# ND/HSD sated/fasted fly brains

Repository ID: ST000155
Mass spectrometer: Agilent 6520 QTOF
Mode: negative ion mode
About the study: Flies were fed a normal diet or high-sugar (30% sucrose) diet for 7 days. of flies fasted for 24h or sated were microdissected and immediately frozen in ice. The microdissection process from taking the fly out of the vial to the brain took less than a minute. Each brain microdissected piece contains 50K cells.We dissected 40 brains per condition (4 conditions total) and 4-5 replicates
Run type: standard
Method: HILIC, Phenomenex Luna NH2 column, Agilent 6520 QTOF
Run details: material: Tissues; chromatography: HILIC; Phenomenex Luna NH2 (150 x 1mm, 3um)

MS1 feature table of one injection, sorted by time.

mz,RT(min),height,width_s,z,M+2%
285.096,13.13,9.7e2,14,-,-
235.179,13.13,7.6e2,18,-,-
238.900,13.13,5.3e2,26,-,-
249.033,13.17,9.8e2,8,-,-
288.907,13.17,9.2e2,39,-,-
258.918,13.17,6.2e2,12,-,-
244.906,13.17,5.9e2,7,-,-
223.039,13.17,5.6e2,5,-,-
158.951,13.18,6.7e2,20,-,-
285.044,13.18,6.3e2,12,-,-
234.923,13.20,9.4e2,28,-,-
124.961,13.22,5.6e2,15,-,-
257.047,13.22,5.3e2,19,-,-
241.215,13.27,5.1e2,13,-,-
220.890,13.28,8.7e2,20,-,-
352.860,13.28,6.3e2,12,-,-
235.183,13.28,6.2e2,10,-,-
120.038,13.30,7.6e2,39,-,-
270.930,13.35,7.1e2,10,-,-
336.902,13.35,5.3e2,12,-,-
140.938,13.37,6.7e2,68,-,-
186.973,13.37,6.3e2,28,-,-
983.997,13.38,6.5e2,30,-,-
258.922,13.42,5.7e2,14,-,-
256.235,13.43,5.3e2,26,-,-
283.266,13.45,1.1e3,16,-,-
223.044,13.47,1.0e3,33,-,-
220.887,13.47,8.1e2,14,-,-
235.183,13.48,8.0e2,7,-,-
174.056,13.48,5.3e2,19,-,-
253.018,13.50,7.0e2,14,-,-
101.025,13.50,5.3e2,23,-,-
198.966,13.52,6.6e2,8,-,-
364.886,13.53,8.6e2,20,-,-
121.030,13.55,9.9e2,30,-,-
270.882,13.57,1.1e3,32,-,-
193.048,13.57,9.5e2,9,-,-
134.974,13.58,9.1e2,10,-,-
212.912,13.58,5.8e2,11,-,-
173.076,13.58,5.1e2,37,-,-
188.934,13.62,8.7e2,7,-,-
253.023,13.62,6.6e2,14,-,-
137.937,13.62,5.1e2,22,-,-
336.898,13.65,8.3e2,27,-,-
230.912,13.65,6.2e2,14,-,-
352.857,13.68,9.5e2,8,-,-
258.920,13.68,7.8e2,13,-,-
192.955,13.68,6.6e2,50,-,-
235.180,13.73,1.0e3,44,-,-
119.976,13.75,5.1e2,7,-,-
176.928,13.77,7.2e2,28,-,-
370.867,13.78,8.1e2,29,-,-
352.863,13.80,1.1e3,4,-,-
214.920,13.80,8.9e2,14,-,-
258.920,13.80,7.5e2,5,-,-
691.975,13.82,1.1e3,98,-,-
285.046,13.82,6.6e2,38,-,-
61.989,13.82,5.7e2,16,-,-
253.020,13.83,8.3e2,10,-,-
1031.984,13.85,6.4e2,23,-,-
354.855,13.88,6.8e2,29,-,-
165.037,13.90,7.6e2,12,-,-
177.037,13.90,7.6e2,27,-,-
230.914,13.90,6.1e2,29,-,-
196.991,13.90,5.9e2,7,-,-
330.896,13.92,6.4e2,23,-,-
366.885,13.92,5.8e2,17,-,-
94.981,13.95,1.3e3,131,-,-
152.934,13.95,6.5e2,27,-,-
256.234,13.97,5.7e2,20,-,-
208.071,14.00,8.2e2,22,-,-
115.076,14.00,8.0e2,45,-,-
188.936,14.00,6.1e2,13,-,-
283.264,14.02,1.3e3,54,-,-
249.032,14.02,1.1e3,41,-,-
196.903,14.02,8.8e2,11,-,-
1034.985,14.02,8.2e2,29,-,-
135.970,14.02,5.6e2,23,-,-
112.985,14.03,7.8e2,21,-,-
388.815,14.03,5.2e2,47,-,-
214.923,14.05,1.2e3,12,-,-
192.956,14.08,1.0e3,27,-,-
254.898,14.08,7.1e2,26,-,-
386.819,14.08,6.1e2,25,-,-
352.859,14.10,9.3e2,25,-,-
330.900,14.13,7.7e2,12,-,-
173.077,14.15,6.6e2,28,-,-
388.818,14.15,5.6e2,11,-,-
156.986,14.17,1.2e3,7,-,-
233.044,14.17,8.1e2,9,-,-
212.910,14.18,8.7e2,29,-,-
285.044,14.22,5.8e2,9,-,-
248.869,14.22,5.6e2,14,-,-
285.047,14.23,6.7e2,25,-,-
249.031,14.28,1.4e3,12,-,-
214.918,14.28,9.7e2,4,-,-
165.036,14.28,7.3e2,13,-,-
208.067,14.28,6.7e2,13,-,-
274.880,14.30,7.4e2,12,-,-
312.899,14.30,6.4e2,6,-,-
